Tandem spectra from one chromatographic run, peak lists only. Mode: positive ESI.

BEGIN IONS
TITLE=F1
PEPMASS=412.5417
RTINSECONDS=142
110.0664 12
129.0979 27
136.0700 100
147.1066 17
155.1111 39
166.0540 17
185.1206 17
187.0995 38
193.0888 40
221.0840 12
237.1248 36
258.1330 19
279.0850 12
384.2441 14
END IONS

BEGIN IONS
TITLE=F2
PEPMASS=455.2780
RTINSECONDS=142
110.0658 68
129.0978 34
136.0695 100
141.0961 24
157.1272 26
173.0868 42
175.1104 42
181.1021 32
185.1207 38
189.1100 25
192.0651 53
209.0936 72
215.1298 26
278.1106 31
END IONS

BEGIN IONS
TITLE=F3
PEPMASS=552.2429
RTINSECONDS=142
120.0763 14
129.0971 11
171.1050 47
172.1082 11
181.0909 16
185.1206 14
199.1003 73
207.1035 53
221.1037 37
282.1344 23
300.1419 19
318.1525 100
319.1564 18
407.1348 11
END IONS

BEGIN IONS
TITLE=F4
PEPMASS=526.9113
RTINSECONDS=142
129.0962 68
136.0706 100
141.0965 51
143.0756 52
147.1055 66
157.1260 78
169.0905 85
175.1107 48
187.0995 53
193.0935 47
230.0650 45
258.1316 45
298.1297 43
336.1097 49
END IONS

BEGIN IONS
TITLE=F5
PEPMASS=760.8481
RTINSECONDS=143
169.0899 42
213.0762 20
240.1225 59
241.0709 23
259.0793 20
342.1127 100
343.1161 21
360.1229 30
408.2039 17
413.1480 56
414.1481 18
431.1558 17
444.2256 31
612.3037 26
END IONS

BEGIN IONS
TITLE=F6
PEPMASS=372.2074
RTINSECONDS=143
102.0511 36
129.0968 62
141.0946 42
169.0904 65
175.1094 86
186.1153 100
199.0607 45
212.0903 32
214.1086 50
215.1295 51
226.0722 44
244.0829 47
271.1645 39
288.1882 37
END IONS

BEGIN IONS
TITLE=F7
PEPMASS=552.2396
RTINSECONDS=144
129.0986 13
157.1255 22
171.1044 26
185.0834 14
185.1178 19
199.0979 51
207.1025 45
221.1023 51
235.0914 15
256.1529 18
282.1315 17
300.1414 31
318.1494 100
336.1021 13
END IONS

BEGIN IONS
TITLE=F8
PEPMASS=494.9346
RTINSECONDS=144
129.0956 18
136.0683 12
142.0791 10
169.0900 8
175.1081 11
182.0742 19
187.0992 100
188.1018 13
197.1180 9
215.0920 23
230.0637 12
244.0781 18
281.1347 20
444.2217 9
END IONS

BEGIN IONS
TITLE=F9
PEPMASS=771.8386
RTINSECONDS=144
130.0465 35
240.1195 58
241.0707 35
259.0854 37
260.1862 36
331.2163 54
342.1104 100
360.1203 48
371.1682 36
413.1500 48
431.1565 45
442.2107 51
444.2221 43
621.9924 39
END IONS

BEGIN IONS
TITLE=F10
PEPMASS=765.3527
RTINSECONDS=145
110.0691 88
175.1140 41
181.1033 32
209.0983 41
266.1187 22
337.1889 64
338.1927 19
365.1843 51
366.1852 24
408.2260 26
436.2209 35
488.2722 18
651.7906 32
765.3497 100
END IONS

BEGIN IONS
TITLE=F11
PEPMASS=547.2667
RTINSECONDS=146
110.0713 27
129.0985 28
136.0732 39
147.1087 25
157.1297 98
159.1107 25
169.0934 35
175.1135 34
185.1238 100
256.1603 58
258.1394 51
299.1315 27
336.1064 26
393.1315 26
END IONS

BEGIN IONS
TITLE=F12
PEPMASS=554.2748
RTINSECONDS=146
115.0844 11
129.0996 11
136.0726 24
143.0784 19
147.1095 11
157.1301 100
185.1243 67
187.1023 11
193.0933 15
214.1138 12
256.1593 27
258.1391 24
336.1109 15
407.1449 12
END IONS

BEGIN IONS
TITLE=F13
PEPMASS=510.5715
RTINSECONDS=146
110.0688 59
116.0682 19
136.0733 100
158.0898 28
173.0885 28
175.1141 47
181.1039 20
209.0976 22
251.0970 31
266.1161 21
287.1264 29
304.1553 22
417.2357 28
488.2713 44
END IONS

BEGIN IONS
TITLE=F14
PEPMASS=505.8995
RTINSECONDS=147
102.0541 42
110.0690 100
136.0738 97
155.0838 39
157.1281 54
158.0883 45
173.0877 79
175.1138 56
198.0838 42
209.0975 45
269.1183 41
337.1885 40
365.1894 44
488.2715 67
END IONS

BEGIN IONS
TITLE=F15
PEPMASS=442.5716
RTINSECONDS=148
129.0971 100
141.0967 55
143.0401 29
143.1134 40
168.0697 32
169.0897 60
175.1114 61
185.0482 81
195.0325 30
213.0413 34
230.0664 45
230.1402 29
271.1655 31
298.1281 44
END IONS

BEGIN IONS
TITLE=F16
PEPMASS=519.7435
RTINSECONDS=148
120.0766 24
129.0600 19
129.0979 100
136.0700 22
141.0594 50
147.1049 19
159.0704 20
187.1008 19
187.1343 17
198.0791 73
214.0748 18
216.0868 33
259.1294 17
276.1600 18
END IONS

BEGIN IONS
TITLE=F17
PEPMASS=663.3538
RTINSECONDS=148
129.0973 25
158.0846 31
175.1112 28
186.0756 22
200.1328 21
201.1155 18
212.0571 19
212.0927 26
230.0680 100
242.1427 18
271.1646 20
439.2838 18
456.2712 67
584.3574 22
END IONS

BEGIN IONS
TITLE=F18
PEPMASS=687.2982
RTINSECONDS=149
102.0516 38
110.0683 49
136.0716 38
148.0555 79
157.1278 60
201.0815 56
261.1357 100
337.1847 42
365.1825 42
436.2120 45
457.1960 34
521.7139 49
522.2170 32
622.2744 37
END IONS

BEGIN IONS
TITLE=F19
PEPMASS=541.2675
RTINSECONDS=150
110.0674 40
129.0977 77
130.0824 39
143.1139 35
147.1089 38
156.0719 48
185.0850 35
187.0619 46
201.1171 40
213.0799 77
226.1467 100
227.1073 50
284.1129 83
306.1305 33
END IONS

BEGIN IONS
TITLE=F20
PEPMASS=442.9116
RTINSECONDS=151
129.0985 31
147.1082 19
169.1281 18
189.0811 33
215.1316 18
217.0748 70
230.1430 16
248.1519 37
316.1882 16
330.1554 26
344.1810 100
345.1832 17
386.1636 22
441.2302 39
END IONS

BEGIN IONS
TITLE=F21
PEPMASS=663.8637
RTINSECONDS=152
129.0976 78
130.0834 18
147.1086 33
155.0776 23
169.0913 40
200.1337 30
213.1193 16
217.0759 16
230.1435 19
242.1056 21
248.1544 91
361.2296 17
492.2762 17
663.8632 100
END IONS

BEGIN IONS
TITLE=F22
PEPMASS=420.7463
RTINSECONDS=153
127.0822 17
129.0968 28
130.0813 34
147.1069 29
155.0755 100
187.0644 21
199.1725 45
218.1399 27
256.1185 22
284.1124 90
285.1152 18
300.1427 20
307.6658 19
397.1915 19
END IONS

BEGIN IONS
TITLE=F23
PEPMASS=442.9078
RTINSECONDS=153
120.0759 38
129.0968 70
143.1117 27
147.1069 26
182.1227 25
185.0848 25
189.0796 27
199.1732 23
215.1290 23
217.0731 43
248.1507 51
330.1517 29
344.1797 100
441.2303 40
END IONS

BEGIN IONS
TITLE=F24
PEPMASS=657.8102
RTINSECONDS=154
129.0981 51
167.0750 33
173.1205 32
183.1042 29
186.1160 59
201.1143 63
212.0951 83
214.1097 100
325.1751 44
348.1727 35
416.2396 29
569.2296 30
645.3268 64
646.3337 41
END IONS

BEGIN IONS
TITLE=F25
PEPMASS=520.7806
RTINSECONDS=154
127.0818 100
147.1057 25
155.0745 100
169.1266 56
197.1203 36
215.1290 18
217.0722 39
248.1488 42
284.1473 33
298.1252 23
330.1508 43
361.2275 19
395.1758 19
413.1844 58
END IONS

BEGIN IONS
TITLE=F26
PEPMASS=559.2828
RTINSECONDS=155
101.0675 20
110.0655 23
120.0764 12
129.0955 20
171.1094 13
201.1142 100
202.1165 16
215.1266 20
229.1078 40
246.1367 18
247.1115 13
270.1325 21
313.1755 23
357.1624 41
END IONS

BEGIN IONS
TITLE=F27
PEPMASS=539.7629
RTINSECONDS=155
120.0763 38
129.0965 33
141.0972 52
155.0768 26
169.0903 100
169.1277 27
173.1247 33
199.1710 45
209.0940 35
213.1483 43
227.0910 28
227.1658 28
490.2358 35
538.2155 26
END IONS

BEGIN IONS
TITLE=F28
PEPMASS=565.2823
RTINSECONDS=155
110.0678 29
129.0966 100
130.0798 21
171.1024 17
178.1258 20
197.1205 21
213.0771 23
215.1299 24
223.1425 28
226.1083 38
240.1234 44
262.1255 29
369.1638 20
391.1864 25
END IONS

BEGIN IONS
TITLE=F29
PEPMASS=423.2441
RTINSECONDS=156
117.0626 17
129.0981 40
130.0822 20
145.0566 30
147.1081 35
157.1279 22
173.1225 98
185.1218 30
201.1165 100
260.1876 24
272.1509 57
331.2219 22
343.1875 20
402.2574 16
END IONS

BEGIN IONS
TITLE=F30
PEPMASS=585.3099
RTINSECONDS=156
129.0983 44
141.0964 11
169.0912 22
185.0490 20
200.1342 11
202.0745 23
212.0590 11
213.0451 17
230.0696 100
230.1417 37
298.1301 16
300.1825 34
343.1480 16
529.3181 10
END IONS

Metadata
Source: Homo sapiens
Acquired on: maXis
Material: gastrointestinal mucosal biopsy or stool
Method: organic extract, maXis
Title: Human dataset
MassIVE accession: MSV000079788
